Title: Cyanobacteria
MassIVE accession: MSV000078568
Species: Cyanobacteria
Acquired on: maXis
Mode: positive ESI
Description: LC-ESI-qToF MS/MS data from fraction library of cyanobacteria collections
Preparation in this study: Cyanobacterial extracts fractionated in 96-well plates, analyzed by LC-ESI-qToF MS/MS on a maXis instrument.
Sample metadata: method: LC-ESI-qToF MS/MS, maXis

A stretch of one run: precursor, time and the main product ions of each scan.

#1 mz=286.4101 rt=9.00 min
MZ|Abund
113.129|206
134.116|192
169.197|278
220.934|187
242.858|238
252.237|224
253.183|187
274.195|265
284.294|1000
284.328|324

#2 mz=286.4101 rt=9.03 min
MZ|Abund
121.962|329
141.956|342
146.118|301
163.999|308
220.929|473
244.911|356
244.933|322
244.980|336
268.295|315
284.291|1000

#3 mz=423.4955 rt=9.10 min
MZ|Abund
91.049|341
171.140|380
198.953|434
243.219|349
288.923|1000
309.981|380
354.237|566
367.341|326
382.312|364
407.372|519

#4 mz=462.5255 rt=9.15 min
MZ|Abund
140.071|621
168.067|1000
207.209|540
232.129|575
251.142|529
315.186|598
331.001|506
359.193|586
393.889|494
415.183|494

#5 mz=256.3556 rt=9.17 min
MZ|Abund
98.097|895
109.099|582
140.908|731
147.948|1000
187.052|656
225.160|701
226.186|851
234.932|851
236.940|597
244.290|627

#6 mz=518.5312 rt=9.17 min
MZ|Abund
93.070|340
148.035|319
208.055|368
254.051|528
276.083|1000
353.052|319
362.920|333
480.284|347
486.343|396
502.724|424

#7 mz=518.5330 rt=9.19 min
MZ|Abund
110.034|598
190.044|494
221.067|563
253.047|678
273.049|483
276.083|885
290.093|587
308.890|563
494.345|609
501.346|1000

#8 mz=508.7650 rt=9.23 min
MZ|Abund
107.971|852
158.963|833
226.952|759
240.044|759
296.302|1000
327.931|778
345.111|815
434.047|852
480.250|759
505.571|833

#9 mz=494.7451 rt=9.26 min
MZ|Abund
166.088|404
226.950|1000
242.285|488
284.223|404
356.917|429
362.924|748
415.226|328
429.173|378
492.325|387
492.553|639

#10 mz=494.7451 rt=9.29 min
MZ|Abund
98.980|354
226.952|1000
266.149|367
288.924|503
289.744|388
380.703|395
468.298|347
492.210|374
492.303|476
492.552|959

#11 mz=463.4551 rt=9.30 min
MZ|Abund
251.044|625
256.962|688
303.056|672
357.794|797
385.228|672
394.224|1000
423.245|625
460.314|688
461.272|812
461.801|812

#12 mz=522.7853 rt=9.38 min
MZ|Abund
92.921|329
177.055|329
192.149|335
251.212|294
270.316|1000
292.155|335
390.921|335
402.314|294
520.579|359
522.784|612

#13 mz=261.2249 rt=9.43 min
MZ|Abund
185.077|413
187.058|440
190.094|450
237.116|413
249.264|358
259.079|706
259.117|376
259.143|459
259.184|404
259.281|1000

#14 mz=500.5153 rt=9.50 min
MZ|Abund
151.972|77
158.964|127
210.116|69
226.952|1000
362.926|141
364.892|68
430.910|88
430.948|70
455.233|68
497.584|90

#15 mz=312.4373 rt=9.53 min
MZ|Abund
52.928|367
107.086|581
107.963|428
182.993|398
189.075|551
237.150|439
281.193|388
290.189|490
293.323|551
310.312|1000

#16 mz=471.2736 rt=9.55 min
MZ|Abund
116.051|318
129.987|312
172.116|1000
188.097|318
200.953|344
226.954|344
269.204|318
468.290|337
468.541|649
469.283|822

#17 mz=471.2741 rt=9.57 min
MZ|Abund
116.051|235
172.114|1000
173.118|181
195.065|189
265.961|242
267.281|210
270.974|246
334.908|199
468.320|238
469.286|644

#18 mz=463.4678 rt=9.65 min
MZ|Abund
98.075|963
109.105|1000
115.039|891
144.075|800
241.166|963
242.283|891
256.963|837
394.210|909
447.421|855
452.275|963

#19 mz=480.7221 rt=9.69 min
MZ|Abund
115.075|594
127.153|768
205.161|623
226.941|652
271.163|753
346.789|855
397.151|609
412.735|1000
438.229|623
441.338|841

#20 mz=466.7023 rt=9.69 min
MZ|Abund
171.051|284
226.953|254
283.182|266
315.173|314
421.831|296
425.296|296
437.230|272
463.261|266
463.292|402
464.301|1000

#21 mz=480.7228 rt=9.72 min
MZ|Abund
169.015|615
187.848|564
188.102|602
207.098|1000
208.101|590
231.163|564
247.245|679
256.295|897
310.334|551
442.371|654

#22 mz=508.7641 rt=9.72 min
MZ|Abund
270.325|531
301.259|625
306.896|531
334.803|531
341.172|500
387.224|510
393.266|510
420.215|521
471.097|510
506.343|1000

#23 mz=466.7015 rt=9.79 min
MZ|Abund
127.147|612
242.287|1000
265.965|777
283.172|683
326.158|706
329.244|730
397.248|706
411.209|741
463.785|694
464.282|683

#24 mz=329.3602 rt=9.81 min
MZ|Abund
186.221|343
223.115|351
285.284|537
286.283|1000
287.309|492
295.875|351
303.283|604
327.220|373
327.342|396
327.396|418

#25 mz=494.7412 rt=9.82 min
MZ|Abund
158.959|531
195.104|372
221.137|324
226.954|621
242.287|435
270.315|538
341.239|386
362.926|614
492.304|338
492.546|1000

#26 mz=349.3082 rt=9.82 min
MZ|Abund
159.991|816
173.130|816
218.173|755
227.050|959
244.913|877
272.979|735
310.271|979
318.158|1000
347.187|775
347.257|837

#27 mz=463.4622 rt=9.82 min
MZ|Abund
158.965|583
158.999|750
173.008|1000
206.992|560
352.188|583
373.311|643
382.227|904
402.232|583
426.245|643
461.320|833

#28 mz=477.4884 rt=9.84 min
MZ|Abund
113.130|506
138.054|541
166.045|482
177.108|506
228.261|553
323.211|459
459.271|1000
460.274|459
465.063|565
475.389|482

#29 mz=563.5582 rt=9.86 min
MZ|Abund
158.962|278
197.081|233
226.953|465
279.085|254
362.925|448
391.207|219
427.857|271
430.918|622
560.391|514
561.399|1000

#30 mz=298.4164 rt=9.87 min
MZ|Abund
184.887|1000
217.163|866
